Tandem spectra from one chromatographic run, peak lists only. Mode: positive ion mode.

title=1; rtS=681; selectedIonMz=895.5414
质荷比	相对强度
541.222	1000
542.227	290
617.232	174
623.258	171
891.703	153
616.241	151
215.100	141
618.227	133
226.948	116
159.079	113

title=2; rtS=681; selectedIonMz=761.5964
质荷比	相对强度
761.593	1000
691.616	340
365.231	333
759.560	321
758.541	306
690.627	261
281.132	218
591.467	203
366.221	192
334.166	186

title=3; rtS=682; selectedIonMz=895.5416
质荷比	相对强度
541.223	1000
542.221	304
895.540	271
617.229	219
618.251	139
283.090	124
161.131	122
543.241	122
251.124	116
570.118	111

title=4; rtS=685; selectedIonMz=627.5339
质荷比	相对强度
349.235	1000
350.235	257
117.963	115
625.302	96
426.296	95
272.975	85
195.099	83
492.447	79
265.135	78
578.342	76

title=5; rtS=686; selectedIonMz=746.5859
质荷比	相对强度
678.596	1000
679.604	390
744.494	185
194.995	147
463.330	146
111.116	106
573.487	98
619.638	96
744.846	93
457.063	88

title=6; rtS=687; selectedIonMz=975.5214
质荷比	相对强度
553.219	1000
629.240	661
630.240	580
908.540	525
554.239	399
907.543	399
598.211	245
929.549	226
575.180	187
910.553	187

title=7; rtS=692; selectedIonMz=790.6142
质荷比	相对强度
722.624	1000
723.625	406
420.269	140
198.972	139
722.535	137
421.282	118
423.131	82
267.063	74
183.019	73
381.257	73

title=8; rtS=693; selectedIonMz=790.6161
质荷比	相对强度
722.627	1000
723.630	552
420.266	203
724.632	103
722.522	83
362.263	57
705.602	53
120.986	51
494.964	44
626.950	42

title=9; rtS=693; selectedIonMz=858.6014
质荷比	相对强度
722.626	1000
723.623	392
277.217	153
577.248	126
420.253	125
774.565	108
256.131	106
282.973	98
331.191	95
858.589	94

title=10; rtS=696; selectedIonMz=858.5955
质荷比	相对强度
722.627	1000
723.634	771
855.916	237
359.014	165
348.859	151
724.637	138
628.383	114
858.597	109
421.262	104
336.979	95

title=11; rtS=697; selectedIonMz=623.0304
质荷比	相对强度
540.010	1000
623.027	956
477.981	475
455.989	322
558.022	250
353.940	248
621.441	236
621.394	213
620.441	211
540.107	203

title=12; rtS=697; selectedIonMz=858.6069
质荷比	相对强度
722.630	1000
723.631	621
420.269	205
503.255	143
225.013	139
283.005	128
371.170	126
184.959	121
227.120	119
624.979	112

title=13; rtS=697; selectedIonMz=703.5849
质荷比	相对强度
703.584	1000
282.276	378
264.267	191
683.649	178
647.612	141
300.291	138
683.598	132
655.524	108
125.132	104
606.208	103

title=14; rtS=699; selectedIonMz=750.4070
质荷比	相对强度
709.382	1000
710.395	249
353.233	224
711.379	212
712.385	88
747.491	83
368.260	77
747.555	70
693.401	68
746.619	68

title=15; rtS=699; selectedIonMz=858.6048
质荷比	相对强度
722.621	1000
723.636	386
724.631	255
503.230	156
703.543	137
338.094	130
335.096	117
263.017	112
656.399	109
780.665	108

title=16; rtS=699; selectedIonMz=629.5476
质荷比	相对强度
351.250	1000
352.248	382
629.544	186
212.929	65
116.968	59
352.314	57
520.977	51
125.131	39
626.510	35
627.345	28

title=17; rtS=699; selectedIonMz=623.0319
质荷比	相对强度
540.009	1000
477.986	904
558.026	443
393.970	412
455.989	383
353.957	310
269.943	287
351.955	270
125.095	261
354.944	255

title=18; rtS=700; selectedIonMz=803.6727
质荷比	相对强度
803.670	1000
401.222	103
123.044	94
736.656	91
734.656	89
395.238	80
184.076	74
340.273	74
777.549	71
414.204	68

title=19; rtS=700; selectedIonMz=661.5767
质荷比	相对强度
661.576	1000
99.081	158
191.100	148
629.571	148
460.973	137
376.333	117
418.268	112
199.910	111
260.944	98
419.048	96

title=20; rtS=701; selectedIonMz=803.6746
质荷比	相对强度
803.673	1000
734.663	180
149.137	149
800.519	95
178.088	86
733.645	85
304.078	76
294.936	71
735.664	70
800.606	70

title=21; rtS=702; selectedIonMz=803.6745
质荷比	相对强度
803.675	1000
735.669	93
732.607	70
359.167	65
424.190	56
734.639	54
734.577	53
300.206	52
735.615	52
296.140	52

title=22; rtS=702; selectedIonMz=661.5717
质荷比	相对强度
661.569	1000
253.142	189
379.181	156
151.092	151
659.579	146
258.182	132
324.301	123
658.580	121
335.086	118
325.309	111

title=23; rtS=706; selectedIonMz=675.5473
质荷比	相对强度
675.556	1000
673.582	169
198.082	149
451.315	142
304.167	130
592.532	129
632.277	124
419.047	107
307.134	97
474.285	97

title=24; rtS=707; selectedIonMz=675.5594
质荷比	相对强度
675.558	1000
537.422	168
445.259	158
179.954	147
396.174	141
135.926	130
175.150	128
363.133	126
588.996	126
386.337	124

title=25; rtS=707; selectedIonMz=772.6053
质荷比	相对强度
704.611	1000
705.598	575
705.634	395
706.653	195
204.068	166
429.328	162
747.335	162
349.197	161
279.164	155
731.498	139

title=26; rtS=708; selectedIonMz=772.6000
质荷比	相对强度
704.618	1000
706.632	371
705.617	327
769.627	193
770.509	120
353.266	117
770.447	117
287.147	116
485.023	99
349.202	94

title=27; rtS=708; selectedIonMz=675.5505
质荷比	相对强度
675.552	1000
265.185	165
183.114	155
243.182	121
283.192	115
226.928	107
607.268	107
368.386	105
539.253	88
605.425	86

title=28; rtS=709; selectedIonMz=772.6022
质荷比	相对强度
704.612	1000
705.623	370
706.628	123
177.124	42
474.362	41
727.586	41
705.535	38
654.962	36
511.167	36
366.216	35

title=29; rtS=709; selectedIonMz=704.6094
质荷比	相对强度
704.616	1000
121.100	202
232.976	159
636.950	143
351.192	139
520.955	134
217.190	127
497.350	127
654.431	127
305.064	122

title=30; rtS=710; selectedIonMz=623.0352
质荷比	相对强度
540.009	1000
558.015	784
477.983	432
475.983	420
413.987	383
455.990	311
331.947	296
354.935	248
621.376	228
117.936	211

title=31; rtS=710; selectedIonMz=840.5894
质荷比	相对强度
704.626	1000
705.616	642
215.999	215
706.633	155
484.386	138
496.128	135
685.006	125
722.578	110
727.710	105
598.522	102

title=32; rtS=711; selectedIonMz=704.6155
质荷比	相对强度
704.615	1000
276.000	142
639.288	124
356.060	119
261.083	118
106.964	110
636.054	106
354.237	102
156.989	96
568.215	96

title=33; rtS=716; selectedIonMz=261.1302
质荷比	相对强度
261.130	1000
106.067	227
132.988	156
175.131	148
162.126	124
176.139	113
259.150	96
201.100	93
200.106	81

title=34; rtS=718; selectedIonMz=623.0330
质荷比	相对强度
540.006	1000
623.031	805
558.015	356
456.001	317
393.979	299
289.948	222
232.985	220
354.964	211
395.961	205
541.015	201

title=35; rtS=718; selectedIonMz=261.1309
质荷比	相对强度
261.131	1000
173.000	90
210.880	83
200.119	72
186.051	69
164.103	61
148.104	59

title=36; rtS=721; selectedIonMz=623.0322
质荷比	相对强度
540.007	1000
623.033	722
477.996	373
541.015	331
413.966	314
331.953	236
475.992	236
225.108	222
415.973	222
558.022	212

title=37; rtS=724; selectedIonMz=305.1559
质荷比	相对强度
305.153	1000
264.133	118
263.267	111
303.137	84

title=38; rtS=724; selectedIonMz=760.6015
质荷比	相对强度
692.621	1000
693.623	594
760.597	177
357.170	159
559.520	150
366.205	147
217.039	143
621.526	140
236.007	138
694.307	135

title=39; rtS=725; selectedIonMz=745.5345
质荷比	相对强度
745.537	1000
195.000	361
741.588	293
692.645	207
351.136	193
392.224	187
433.223	172
651.376	168
743.549	162
448.255	160

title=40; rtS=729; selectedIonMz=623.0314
质荷比	相对强度
623.035	1000
540.010	816
477.999	273
558.016	256
393.965	185
415.971	128
331.956	119
478.988	108
541.008	103
455.985	94

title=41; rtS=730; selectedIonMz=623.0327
质荷比	相对强度
540.006	1000
623.032	910
477.992	463
558.017	326
331.952	141
393.977	139
413.978	135
455.980	133
475.995	121
541.003	109

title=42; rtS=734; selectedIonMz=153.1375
质荷比	相对强度
153.136	1000
96.083	148
95.055	73
97.061	62
122.093	54
151.118	47
124.086	45
135.090	38
150.089	37
136.096	32

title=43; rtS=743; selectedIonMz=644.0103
质荷比	相对强度
644.011	1000
354.210	177
622.020	169
482.739	143
246.864	125
299.058	115
330.703	110
203.052	108
345.861	106
350.812	106

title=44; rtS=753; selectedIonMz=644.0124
质荷比	相对强度
644.010	1000
214.917	169
230.879	139
264.880	134
450.253	131
306.983	117
602.034	115
401.236	107
457.747	100
290.784	95

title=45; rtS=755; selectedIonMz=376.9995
质荷比	相对强度
115.957	1000
311.946	245
355.184	189
134.963	176
172.898	174
353.956	173
248.899	169
141.953	159
286.930	159
335.198	156

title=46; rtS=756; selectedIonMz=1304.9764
质荷比	相对强度
701.959	1000
703.965	610
711.965	426
683.954	318
1304.958	274
702.964	234
713.952	217
685.935	94
721.968	94
712.958	86

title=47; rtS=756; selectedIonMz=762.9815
质荷比	相对强度
677.963	1000
721.956	719
695.974	460
602.022	271
675.961	228
740.971	159
678.970	159
739.971	156
722.949	128
435.978	107

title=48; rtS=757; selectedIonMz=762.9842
质荷比	相对强度
677.965	1000
721.943	518
602.023	392
695.973	221
705.949	187
739.961	166
622.026	162
719.946	148
477.988	129
740.970	124

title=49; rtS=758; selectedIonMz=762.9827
质荷比	相对强度
677.970	1000
721.952	697
695.962	501
602.028	385
739.969	377
678.973	336
705.977	250
678.030	223
675.963	165
673.967	143

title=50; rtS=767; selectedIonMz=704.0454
质荷比	相对强度
644.011	1000
540.004	210
650.992	115
602.021	114
603.589	98
622.023	94
331.835	93
606.121	87
645.006	85
655.947	85

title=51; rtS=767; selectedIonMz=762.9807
质荷比	相对强度
677.962	1000
721.958	640
695.981	555
602.032	370
739.967	370
539.994	212
722.957	156
693.955	155
457.979	137
705.990	134

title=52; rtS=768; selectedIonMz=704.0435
质荷比	相对强度
644.003	1000
645.016	466
602.018	314
277.012	175
666.162	124
611.868	123
236.872	114
255.039	107
695.980	107
444.774	103

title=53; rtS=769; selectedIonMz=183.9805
质荷比	相对强度
97.968	1000
141.958	288
113.962	248
100.930	215
116.975	213
128.934	212
136.954	188
118.939	140
98.971	137
162.903	130

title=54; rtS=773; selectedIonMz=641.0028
质荷比	相对强度
602.013	1000
582.008	573
390.790	276
337.151	242
622.021	163
497.198	144
606.372	141
594.854	134
590.642	127
621.766	117

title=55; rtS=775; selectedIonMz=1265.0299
质荷比	相对强度
644.016	1000
622.031	558
646.011	251
645.006	241
1117.018	211
812.120	181
889.274	179
218.009	163
528.925	163
863.760	120

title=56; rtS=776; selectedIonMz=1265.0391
质荷比	相对强度
644.017	1000
645.007	326
622.032	312
235.097	190
643.898	153
739.956	112
840.356	107
262.883	99
621.970	94
927.181	93

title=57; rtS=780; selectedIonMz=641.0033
质荷比	相对强度
602.024	1000
306.926	348
382.777	300
582.008	276
560.703	225
539.823	210
533.083	198
602.087	195
535.675	192
387.214	180

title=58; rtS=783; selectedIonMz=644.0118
质荷比	相对强度
644.013	1000
602.025	506
472.714	160
518.017	128
140.915	115
394.982	105
637.983	103
398.792	93
504.809	85
391.986	78

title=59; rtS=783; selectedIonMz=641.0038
质荷比	相对强度
602.023	1000
392.236	299
500.883	287
412.811	278
463.792	269
578.992	250
622.016	250
583.086	247
518.004	241
285.954	231

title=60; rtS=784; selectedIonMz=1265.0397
质荷比	相对强度
644.026	1000
645.013	290
489.702	165
646.014	159
644.145	123
536.629	104
624.810	104
645.084	100
644.103	98
622.040	95

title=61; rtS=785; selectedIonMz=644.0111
质荷比	相对强度
644.012	1000
602.022	298
603.025	171
441.907	123
582.035	101
199.090	86
605.000	86
622.045	78
563.010	68
390.794	67

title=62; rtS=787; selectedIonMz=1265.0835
质荷比	相对强度
644.021	1000
606.846	215
644.178	191
481.095	187
645.992	161
709.062	161
586.600	142
623.034	124
592.163	118
1071.851	114

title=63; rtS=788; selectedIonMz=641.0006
质荷比	相对强度
602.025	1000
640.999	526
603.020	287
267.901	196
601.972	169
583.049	164
336.821	155
597.404	135
622.026	135
246.860	116

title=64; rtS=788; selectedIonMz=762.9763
质荷比	相对强度
721.949	1000
695.954	648
677.957	619
677.983	610
675.945	311
602.021	298
739.952	269
622.027	240
591.929	202
540.006	195

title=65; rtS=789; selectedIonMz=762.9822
质荷比	相对强度
677.964	1000
721.956	894
602.044	387
633.938	272
678.964	225
722.966	213
739.960	207
603.049	198
539.996	192
695.978	170

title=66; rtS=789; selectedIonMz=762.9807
质荷比	相对强度
677.968	1000
602.029	405
721.966	372
695.983	205
722.966	124
739.944	120
675.978	111
437.994	109
530.754	104
696.990	103

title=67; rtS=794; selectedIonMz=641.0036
质荷比	相对强度
602.029	1000
641.005	324
310.992	179
611.690	161
603.024	113
428.832	107
518.002	103
458.003	89
630.987	86
477.999	83

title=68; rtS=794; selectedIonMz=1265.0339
质荷比	相对强度
644.015	1000
645.022	163
622.032	143
601.975	71
638.984	62
644.179	61
1145.722	61
624.050	57
1152.345	57
643.921	51

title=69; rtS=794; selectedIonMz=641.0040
质荷比	相对强度
602.026	1000
317.778	177
402.830	161
321.881	137
632.655	131
457.079	125
409.867	122
473.764	120
637.978	106
477.983	104

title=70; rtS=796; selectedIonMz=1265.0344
质荷比	相对强度
644.006	1000
645.022	312
622.018	136
837.156	98
143.053	91
848.739	75
643.950	70
897.009	68
1163.932	68
624.601	65

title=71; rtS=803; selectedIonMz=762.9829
质荷比	相对强度
677.963	1000
721.942	766
695.978	546
602.015	247
564.026	188
540.011	183
125.985	174
188.006	171
648.926	166
140.064	162

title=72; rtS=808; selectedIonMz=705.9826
质荷比	相对强度
644.015	1000
705.984	958
602.025	399
645.018	235
685.977	231
228.813	208
518.057	174
270.008	162
601.975	135
657.972	128

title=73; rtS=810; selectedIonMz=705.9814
质荷比	相对强度
602.027	1000
705.978	843
644.016	508
622.019	252
685.970	199
414.898	176
542.021	176
665.947	174
691.024	169
634.651	148

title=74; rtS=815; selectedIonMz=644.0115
质荷比	相对强度
602.034	1000
644.016	926
330.942	179
164.956	176
330.990	150
538.008	150
413.980	145
405.861	129
582.018	129
373.948	125

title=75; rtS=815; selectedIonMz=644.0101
质荷比	相对强度
644.009	1000
602.023	418
603.059	148
99.998	140
639.968	123
502.949	114
562.009	105
227.984	96
477.987	96
331.950	95

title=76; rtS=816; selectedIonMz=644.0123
质荷比	相对强度
644.015	1000
602.026	347
601.985	275
603.020	163
371.998	138
494.683	104
432.130	103
582.020	101
343.014	86
477.972	85

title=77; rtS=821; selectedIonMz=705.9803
质荷比	相对强度
644.011	1000
705.981	500
602.017	424
622.023	302
603.018	200
582.017	176
645.033	174
438.728	152
505.826	152
560.023	145

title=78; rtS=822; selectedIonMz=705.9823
质荷比	相对强度
644.010	1000
705.980	950
602.025	459
685.969	285
645.012	236
582.019	190
583.952	177
599.949	163
641.014	135
290.950	133

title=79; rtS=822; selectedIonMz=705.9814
质荷比	相对强度
644.020	1000
705.982	644
602.035	344
645.017	208
622.011	157
617.981	152
583.025	129
601.923	116
645.083	115
355.284	109

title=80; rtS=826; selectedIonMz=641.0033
质荷比	相对强度
602.027	1000
641.009	394
603.030	262
280.974	252
602.124	238
604.021	238
147.992	218
601.945	213
410.792	191
582.031	181

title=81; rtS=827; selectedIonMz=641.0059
质荷比	相对强度
602.020	1000
641.003	136
477.990	133
517.992	113
562.006	113
491.732	107
582.159	90
453.994	88
539.992	87
603.072	71

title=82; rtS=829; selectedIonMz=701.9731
质荷比	相对强度
644.015	1000
602.026	174
168.972	133
486.685	120
595.237	106
693.956	106
469.710	99
624.045	88
685.970	82
361.015	79

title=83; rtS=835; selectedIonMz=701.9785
质荷比	相对强度
644.007	1000
602.023	236
579.751	136
155.008	124
276.732	108
644.081	102
583.007	98
621.003	90
541.662	86
546.067	80

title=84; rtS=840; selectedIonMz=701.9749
质荷比	相对强度
644.008	1000
602.013	135
644.305	122
623.029	110
195.043	103
677.979	100
421.898	96
582.019	94
644.994	85
613.977	83

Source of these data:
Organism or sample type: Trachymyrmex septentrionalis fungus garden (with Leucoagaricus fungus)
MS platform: maXis
Run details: setting: North Carolina (colony collection site); method: UPLC C18 reversed phase, maXis Q-TOF, ESI positive; health: healthy; latitude and longitude as deposited: 34.58 N, 78.45 W; material: fungus garden; extract: dichloromethane-methanol 2:1
Title: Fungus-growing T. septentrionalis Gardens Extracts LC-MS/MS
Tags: Trachymyrmex septentrionalis
